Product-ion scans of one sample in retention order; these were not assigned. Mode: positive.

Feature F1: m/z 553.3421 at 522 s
++++ (> 70 %) | 497.277
++ (10–30 %) | 441.211, 442.222, 498.283
+ (≤ 10 %) | 162.134, 183.156, 227.791, 281.051, 299.356, 369.207, 385.149, 388.715, 497.903, 499.284, 508.409, 510.502, 525.167, 550.623, 551.355, 551.632

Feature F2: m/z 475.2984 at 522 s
++++ (> 70 %) | 251.045, 307.112
+++ (30–70 %) | 252.050, 308.110, 363.163, 473.342
++ (10–30 %) | 61.064, 121.069, 122.017, 133.970, 142.843, 147.118, 151.148, 159.132, 161.142, 163.144, 184.883, 201.166, 217.085, 217.848, 233.081, 253.063, 265.137, 269.060, 287.140, 287.744, 309.112, 335.221, 338.941, 364.159, 427.430, 429.296, 455.103, 458.221, 471.389, 473.514

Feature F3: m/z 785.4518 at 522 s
++++ (> 70 %) | 785.458
+++ (30–70 %) | 122.097, 198.124, 226.951, 782.192, 782.511, 783.191
++ (10–30 %) | 124.085, 136.114, 165.013, 184.099, 200.109, 200.137, 201.115, 203.138, 203.158, 204.152, 216.921, 249.143, 254.198, 258.142, 258.180, 258.292, 321.156, 327.191, 336.815, 363.039, 468.115, 474.337, 551.393, 568.260, 585.387, 609.476, 663.438, 771.930, 781.536

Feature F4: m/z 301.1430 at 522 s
++++ (> 70 %) | 212.237
+++ (30–70 %) | 91.052, 116.954, 119.106, 147.817, 172.105, 184.110, 198.129, 201.152, 204.171, 208.101, 213.153, 227.113, 240.175, 267.189, 270.109, 283.184, 287.224, 288.136, 299.222
++ (10–30 %) | 103.028, 147.092, 181.076, 183.090, 197.113, 212.831, 227.161, 269.106, 272.128, 273.126, 285.137, 298.253
+ (≤ 10 %) | 224.949

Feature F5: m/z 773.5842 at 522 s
++++ (> 70 %) | 219.173, 773.576
+++ (30–70 %) | 355.066, 359.024
++ (10–30 %) | 45.023, 149.061, 155.054, 162.129, 164.111, 167.028, 185.113, 190.166, 195.001, 207.037, 220.183, 221.179, 223.071, 249.118, 249.153, 281.050, 282.040, 298.112, 299.059, 354.407, 371.097, 372.115, 399.139, 429.079, 432.063, 474.314, 483.299, 509.336, 553.390, 608.411, 669.405, 706.360

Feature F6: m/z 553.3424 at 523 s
++++ (> 70 %) | 497.277
+++ (30–70 %) | 498.277
++ (10–30 %) | 441.216, 550.624, 551.357
+ (≤ 10 %) | 97.065, 135.117, 163.040, 186.111, 186.132, 194.162, 200.159, 248.995, 278.167, 291.870, 296.321, 298.340, 299.343, 309.175, 335.844, 348.281, 385.155, 389.213, 442.213, 455.337, 459.244, 461.191, 464.732, 472.258, 499.288, 500.287, 508.372, 509.391, 512.595, 550.285, 551.475

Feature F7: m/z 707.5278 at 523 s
++++ (> 70 %) | 122.097
+++ (30–70 %) | 474.311
++ (10–30 %) | 106.064, 123.098, 124.087, 362.184, 418.249, 475.320, 530.385, 586.432, 661.427
+ (≤ 10 %) | 86.117, 100.036, 107.074, 107.969, 109.093, 115.017, 122.006, 212.149, 228.200, 243.949, 299.247, 306.126, 325.206, 335.191, 358.322, 419.242, 522.988, 531.381, 587.443, 608.413, 670.440, 697.038, 703.748, 705.491, 705.809

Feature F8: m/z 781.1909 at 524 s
++++ (> 70 %) | 781.187
++ (10–30 %) | 220.869, 223.064, 224.061, 267.004, 281.053, 301.054, 356.066, 357.077, 358.057, 359.021, 361.021, 431.087, 608.413, 779.012, 779.497
+ (≤ 10 %) | 65.979, 122.098, 123.102, 144.085, 147.073, 151.043, 184.902, 190.121, 200.125, 211.002, 227.947, 239.096, 248.211, 287.017, 329.166, 355.071, 501.311, 555.513, 601.156, 744.328

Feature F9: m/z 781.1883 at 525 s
++++ (> 70 %) | 781.183
++ (10–30 %) | 122.092, 207.097, 225.051, 266.997, 284.055, 300.065, 326.981, 341.016, 346.979, 355.067, 356.070, 357.067, 358.057, 360.026, 416.039, 430.084, 431.085, 535.861, 695.767, 778.525, 779.495
+ (≤ 10 %) | 149.058, 152.113, 217.032, 226.948, 248.996, 273.739, 275.850, 301.053, 343.000, 361.040, 371.084, 522.333, 634.827, 745.849

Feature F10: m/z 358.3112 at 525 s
++++ (> 70 %) | 358.310
+++ (30–70 %) | 342.278
++ (10–30 %) | 328.263, 343.287
+ (≤ 10 %) | 85.929, 121.946, 168.178, 186.043, 190.876, 197.110, 213.237, 217.154, 223.129, 230.149, 230.173, 232.168, 244.167, 245.174, 247.181, 251.177, 258.181, 258.209, 269.297, 274.226, 281.953, 297.216, 298.205, 313.163, 313.206, 314.232, 326.248, 329.261, 330.258, 331.195, 344.285, 353.228

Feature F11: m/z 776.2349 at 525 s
++++ (> 70 %) | 219.174, 299.060, 355.071
+++ (30–70 %) | 149.046, 285.007, 371.100, 429.088, 773.580
++ (10–30 %) | 147.065, 151.048, 192.176, 203.147, 218.981, 220.180, 223.067, 225.044, 250.134, 267.002, 267.043, 268.992, 281.054, 282.052, 297.079, 300.064, 324.977, 341.018, 342.021, 343.018, 356.071, 357.071, 358.068, 359.025, 372.093, 511.342, 693.993, 774.594

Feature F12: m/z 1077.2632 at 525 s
++++ (> 70 %) | 1077.251
+++ (30–70 %) | 147.065, 299.054, 341.020, 355.072, 356.074, 357.072
++ (10–30 %) | 128.952, 149.046, 168.054, 207.034, 221.079, 226.944, 267.997, 269.981, 281.050, 282.050, 288.000, 297.090, 300.072, 328.997, 359.025, 360.026, 361.021, 371.105, 372.095, 373.093, 418.055, 429.093, 430.926, 431.094, 447.107, 505.106, 540.386, 608.418, 722.414

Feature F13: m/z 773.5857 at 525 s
++++ (> 70 %) | 219.174, 355.071
+++ (30–70 %) | 149.045, 225.041, 281.049, 285.011, 299.065, 773.590
++ (10–30 %) | 129.987, 147.068, 180.977, 185.110, 191.184, 203.144, 207.032, 208.026, 223.068, 226.953, 249.129, 267.003, 269.204, 282.052, 295.257, 300.054, 328.001, 342.014, 356.071, 356.104, 359.026, 371.095, 415.030, 445.129, 481.822, 609.419, 668.072, 771.472

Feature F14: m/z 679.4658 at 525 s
++++ (> 70 %) | 677.467
+++ (30–70 %) | 93.090, 105.071, 121.018, 170.038, 175.103, 186.092, 206.076, 246.186, 280.794, 283.274, 353.703, 361.161, 368.234, 384.149, 390.200, 400.126, 413.267, 425.288, 459.278, 474.319, 495.274, 504.217, 517.174, 551.342, 563.379, 565.744, 591.383, 639.570, 652.433, 676.460, 676.970, 677.448

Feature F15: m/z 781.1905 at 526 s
++++ (> 70 %) | 781.187
++ (10–30 %) | 207.034, 268.002, 297.084, 301.062, 355.063, 355.086, 356.071, 374.093, 779.505
+ (≤ 10 %) | 99.867, 122.096, 123.088, 129.992, 196.962, 206.133, 208.041, 223.065, 226.058, 239.118, 265.196, 283.052, 300.199, 302.070, 353.808, 357.071, 357.968, 387.280, 429.077, 445.869, 505.805, 545.492, 743.726, 744.953, 762.795, 777.579

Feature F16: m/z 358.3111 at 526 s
++++ (> 70 %) | 358.309
+++ (30–70 %) | 342.279
++ (10–30 %) | 56.023, 122.006, 164.129, 184.899, 187.125, 202.135, 220.057, 221.189, 222.927, 230.152, 237.140, 239.149, 244.169, 245.163, 246.183, 258.196, 264.749, 268.301, 270.086, 272.167, 286.213, 299.155, 310.717, 311.732, 321.121, 323.139, 325.063, 328.267, 331.268, 343.291, 344.290, 347.409, 355.056, 356.283

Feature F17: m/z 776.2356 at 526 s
++++ (> 70 %) | 219.176
+++ (30–70 %) | 355.068, 356.071, 773.572, 773.583, 773.603
++ (10–30 %) | 108.081, 147.070, 163.112, 202.164, 203.140, 207.028, 220.176, 223.064, 236.965, 248.964, 266.932, 267.001, 281.050, 282.049, 283.036, 285.011, 299.059, 303.175, 329.152, 341.013, 342.024, 343.013, 359.038, 360.028, 371.096, 372.109, 429.093, 466.794, 708.604, 774.596

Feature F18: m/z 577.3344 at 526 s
++++ (> 70 %) | 240.960
+++ (30–70 %) | 170.930, 242.961, 409.145, 411.150, 575.383
++ (10–30 %) | 150.938, 168.935, 175.040, 183.120, 185.116, 186.948, 188.947, 190.008, 233.197, 243.965, 257.145, 287.140, 402.231, 410.160, 447.316, 453.326, 475.243, 486.411, 494.481, 505.317, 524.232, 533.390, 536.419, 537.383, 573.355, 574.389, 574.430, 574.460, 574.527, 575.065

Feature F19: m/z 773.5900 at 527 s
++++ (> 70 %) | 219.176
+++ (30–70 %) | 225.047, 355.074
++ (10–30 %) | 53.947, 122.107, 149.042, 184.104, 207.026, 207.785, 224.135, 239.100, 249.129, 266.999, 281.051, 282.054, 285.008, 286.025, 299.062, 299.254, 341.014, 356.077, 359.022, 360.031, 371.095, 372.117, 423.124, 430.080, 455.301, 603.388, 628.410, 635.409, 660.920, 758.820, 770.506, 770.974, 771.479

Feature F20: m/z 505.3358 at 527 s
++++ (> 70 %) | 505.333
++ (10–30 %) | 100.902, 105.075, 133.094, 145.097, 154.064, 158.971, 160.113, 167.992, 171.065, 178.134, 184.883, 188.166, 193.201, 224.084, 249.021, 260.196, 289.980, 317.167, 329.250, 347.276, 371.150, 374.143, 428.344, 436.231, 440.339, 447.315, 464.265, 465.316, 465.371, 465.437, 473.245, 502.363, 503.234, 503.326, 503.428

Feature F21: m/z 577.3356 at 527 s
++++ (> 70 %) | 242.959, 409.147
+++ (30–70 %) | 168.940, 196.949, 240.960, 241.962, 411.150
++ (10–30 %) | 111.116, 165.092, 169.945, 170.093, 170.953, 180.939, 186.947, 188.948, 198.953, 220.172, 237.122, 243.953, 256.845, 293.116, 331.250, 371.891, 372.221, 375.172, 406.008, 410.147, 430.257, 460.781, 491.666, 525.313, 529.335, 533.349, 535.398, 537.395, 538.440

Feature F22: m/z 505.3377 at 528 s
++++ (> 70 %) | 466.330, 503.324
+++ (30–70 %) | 147.118, 149.095, 174.132, 175.152, 184.894, 197.102, 200.097, 207.221, 215.052, 227.179, 240.147, 254.290, 255.142, 256.166, 263.271, 292.194, 315.245, 343.337, 375.303, 401.453, 411.404, 420.218, 445.344, 447.295, 447.337, 463.326, 465.372, 467.328, 468.344, 469.197, 484.311, 502.347, 503.357, 503.477

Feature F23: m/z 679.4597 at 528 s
++++ (> 70 %) | 679.459
++ (10–30 %) | 265.137, 288.244, 339.362, 467.323, 475.317, 511.255, 622.556, 629.393, 653.247, 677.436, 677.487, 677.540
+ (≤ 10 %) | 135.009, 163.121, 175.124, 207.209, 221.083, 237.116, 240.178, 247.206, 250.058, 255.157, 262.058, 262.174, 277.211, 309.282, 352.189, 426.262, 455.171, 493.252, 496.253, 537.388, 539.378, 552.330, 677.919

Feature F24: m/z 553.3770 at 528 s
++++ (> 70 %) | 550.626, 551.633
+++ (30–70 %) | 161.129, 171.078, 177.166, 248.914, 287.022, 313.178, 328.867, 392.685, 509.365, 551.343
++ (10–30 %) | 78.043, 107.082, 119.049, 125.130, 133.080, 160.020, 215.096, 242.206, 270.286, 271.154, 285.019, 297.724, 298.338, 309.217, 315.186, 358.168, 369.251, 386.302, 394.031, 414.279, 501.410, 506.239, 518.402, 519.971

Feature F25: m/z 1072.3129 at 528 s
++++ (> 70 %) | 355.070
+++ (30–70 %) | 285.011, 299.060, 356.071, 359.029, 371.102, 429.090, 445.112
++ (10–30 %) | 149.043, 149.058, 223.065, 225.048, 226.045, 236.969, 266.997, 268.989, 281.053, 282.053, 297.073, 300.059, 301.053, 324.980, 339.040, 341.013, 342.012, 343.020, 352.727, 354.722, 355.119, 357.073, 358.067, 360.029, 372.096, 415.043, 430.090, 447.112

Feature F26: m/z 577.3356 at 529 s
++++ (> 70 %) | 240.960
+++ (30–70 %) | 242.958, 409.149
++ (10–30 %) | 106.878, 116.084, 122.099, 129.144, 140.953, 152.959, 158.874, 168.939, 179.187, 180.934, 186.944, 188.945, 188.964, 196.940, 222.946, 229.192, 242.181, 281.228, 319.237, 393.245, 403.162, 403.245, 410.154, 411.140, 413.129, 465.441, 533.087, 535.382, 537.422, 575.368, 575.411, 575.585, 577.331

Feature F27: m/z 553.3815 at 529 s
++++ (> 70 %) | 550.625, 551.625
+++ (30–70 %) | 119.082, 143.078, 146.108, 149.131, 159.117, 177.166, 179.182, 205.203, 239.118, 257.161, 313.177, 335.275, 403.190, 456.348, 465.247, 497.287, 509.381, 511.398, 551.302, 551.357, 551.431, 553.387
++ (10–30 %) | 125.040, 147.113, 169.103, 171.120, 199.094, 268.189, 306.835, 348.282, 357.332, 492.531, 515.302, 550.524

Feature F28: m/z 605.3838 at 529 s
++++ (> 70 %) | 537.390, 603.406
+++ (30–70 %) | 122.094, 164.104, 167.144, 273.153, 380.254, 385.227, 446.786, 456.706, 538.394, 539.390, 603.470, 603.882, 605.386
++ (10–30 %) | 78.029, 139.147, 189.145, 227.020, 339.179, 349.125, 361.237, 370.368, 394.149, 400.971, 420.431, 438.324, 463.395, 522.420, 535.322, 544.460, 561.402, 562.431, 563.419, 568.540, 602.416

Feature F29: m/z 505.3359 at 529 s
++++ (> 70 %) | 505.330
++ (10–30 %) | 72.083, 97.061, 130.064, 156.071, 175.166, 177.176, 183.125, 231.110, 287.278, 331.199, 338.234, 361.263, 367.169, 371.246, 386.392, 391.238, 409.815, 431.315, 466.317, 467.328, 483.334, 502.378, 503.334, 503.423
+ (≤ 10 %) | 159.120, 167.984, 195.129, 256.093, 332.159, 421.219, 454.183, 465.313, 467.366, 487.447, 488.283

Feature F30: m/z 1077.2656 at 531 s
++++ (> 70 %) | 1077.263
+++ (30–70 %) | 226.962, 267.001, 285.004, 299.062, 341.016, 355.073, 356.070, 357.070, 361.034, 371.108, 432.084
++ (10–30 %) | 150.049, 158.964, 209.012, 223.074, 252.877, 267.998, 281.053, 287.008, 306.894, 342.024, 353.977, 359.028, 360.021, 361.009, 372.098, 373.107, 429.089, 430.094, 431.077, 435.026, 445.101, 504.125, 537.402, 1038.691

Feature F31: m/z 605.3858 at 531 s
++++ (> 70 %) | 537.395
+++ (30–70 %) | 538.398, 539.396
++ (10–30 %) | 122.096, 123.096, 147.121, 172.116, 185.107, 212.146, 230.195, 258.212, 275.120, 280.174, 295.712, 310.307, 314.228, 319.226, 344.977, 345.202, 345.269, 349.070, 403.322, 407.228, 415.365, 485.314, 540.405, 541.414, 558.411, 563.395, 565.443, 567.460, 569.476, 602.452, 602.514, 603.400, 603.618

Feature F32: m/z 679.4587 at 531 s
++++ (> 70 %) | 679.456
++ (10–30 %) | 176.147, 213.104, 274.052, 283.251, 327.187, 340.349, 389.249, 399.133, 424.239, 455.203, 496.258, 537.392, 551.322, 568.337, 589.444, 607.389, 623.392, 643.361, 676.448, 676.562, 677.447
+ (≤ 10 %) | 151.131, 161.099, 225.015, 299.007, 411.190, 439.213, 477.246, 495.264, 512.266, 537.452, 567.297, 604.895, 654.780, 677.587

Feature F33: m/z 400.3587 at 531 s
++++ (> 70 %) | 400.354
+++ (30–70 %) | 384.328
++ (10–30 %) | 58.089, 104.855, 163.147, 167.070, 174.974, 181.095, 187.139, 203.181, 208.078, 230.153, 244.173, 245.176, 257.976, 258.235, 303.106, 314.122, 370.298, 385.332, 386.435, 397.422, 398.373
+ (≤ 10 %) | 231.162, 259.192, 266.153, 273.209, 313.150, 324.199, 324.751, 341.385, 354.186, 371.254, 385.367, 398.241, 398.428

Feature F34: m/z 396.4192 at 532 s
++++ (> 70 %) | 396.418
++ (10–30 %) | 71.913, 122.067, 130.159, 131.884, 132.084, 149.136, 166.987, 174.135, 191.107, 230.155, 242.265, 255.193, 260.132, 266.286, 284.300, 303.082, 339.267, 340.360, 342.364, 357.186, 363.180, 369.909, 380.915, 384.335
+ (≤ 10 %) | 134.097, 160.108, 172.112, 212.105, 219.090, 245.110, 270.126, 285.308, 297.203, 341.360, 379.328

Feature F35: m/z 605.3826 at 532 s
++++ (> 70 %) | 537.395
+++ (30–70 %) | 538.401, 539.399, 603.420
++ (10–30 %) | 63.033, 120.083, 131.090, 135.106, 136.116, 143.050, 166.140, 183.985, 214.005, 216.101, 275.117, 296.082, 327.119, 339.183, 340.177, 369.205, 448.403, 466.287, 509.136, 519.313, 537.083, 539.364, 550.351, 562.350, 565.413, 566.434, 568.441, 602.559, 602.704, 603.120, 603.385, 603.464

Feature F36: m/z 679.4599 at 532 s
++++ (> 70 %) | 679.457
++ (10–30 %) | 109.105, 123.099, 161.134, 163.126, 170.101, 191.138, 199.099, 223.189, 234.186, 267.092, 297.271, 309.119, 383.128, 415.219, 445.945, 455.180, 478.412, 495.274, 496.276, 513.272, 530.054, 567.355, 608.402, 633.384, 677.477, 677.940
+ (≤ 10 %) | 149.131, 169.129, 313.932, 316.158, 511.266, 537.404, 538.395, 551.365, 675.930

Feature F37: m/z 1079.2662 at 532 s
++++ (> 70 %) | 1077.266, 1079.269
++ (10–30 %) | 177.015, 225.042, 226.950, 227.047, 246.302, 264.788, 283.061, 286.016, 287.015, 296.102, 299.065, 301.051, 355.068, 356.067, 357.077, 358.068, 359.024, 359.068, 360.022, 360.065, 361.024, 362.904, 375.087, 416.019, 429.080, 429.960, 432.102, 446.105, 537.393, 539.408, 881.551, 980.623, 1076.755, 1077.667

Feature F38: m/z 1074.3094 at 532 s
++++ (> 70 %) | 355.070, 357.068
+++ (30–70 %) | 223.062, 266.997, 285.008, 297.082, 299.063, 356.070, 359.028, 371.105, 372.105, 429.089, 431.091, 446.122
++ (10–30 %) | 108.848, 147.068, 205.805, 207.029, 225.042, 226.043, 239.089, 281.053, 282.043, 286.021, 300.062, 301.063, 341.016, 342.026, 343.001, 373.094, 430.083, 445.122, 537.396, 538.371, 847.570, 1071.761

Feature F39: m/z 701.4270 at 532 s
++++ (> 70 %) | 645.362, 646.370
+++ (30–70 %) | 129.115, 130.930, 138.125, 139.116, 153.908, 186.103, 211.029, 245.163, 383.142, 384.155, 429.267, 458.801, 492.130, 496.324, 497.460, 517.854, 630.350, 644.345, 644.377, 647.368, 664.332, 670.967, 696.366, 698.482, 699.486
++ (10–30 %) | 123.037, 125.136, 266.133, 414.968, 537.427, 589.303, 642.372, 669.473, 699.669

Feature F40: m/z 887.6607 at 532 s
++++ (> 70 %) | 887.661
+++ (30–70 %) | 117.094, 277.204, 625.042, 663.415, 775.529
++ (10–30 %) | 224.117, 227.143, 241.083, 243.068, 264.933, 311.291, 342.029, 342.405, 354.175, 371.170, 373.262, 374.213, 374.306, 375.316, 463.262, 495.367, 519.377, 521.388, 539.392, 546.460, 585.358, 608.352, 637.031, 719.481, 729.348, 787.464, 808.513, 821.564, 855.055, 883.697

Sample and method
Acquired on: maXis
Preparation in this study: Stock compounds (10 mM DMSO) pooled per row into methanol, diluted to 10 µM; Kinetex C18 column, 7 min water-acetonitrile gradient with 0.1% formic acid; Bruker maXis qTOF, positive ESI, data-dependent MS/MS.
Study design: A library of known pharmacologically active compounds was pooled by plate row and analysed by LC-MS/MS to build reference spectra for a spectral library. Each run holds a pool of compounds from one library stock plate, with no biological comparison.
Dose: 10 µM
Extract: methanol
Run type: standard
Title: NIH Pharmacologically Active Library
MassIVE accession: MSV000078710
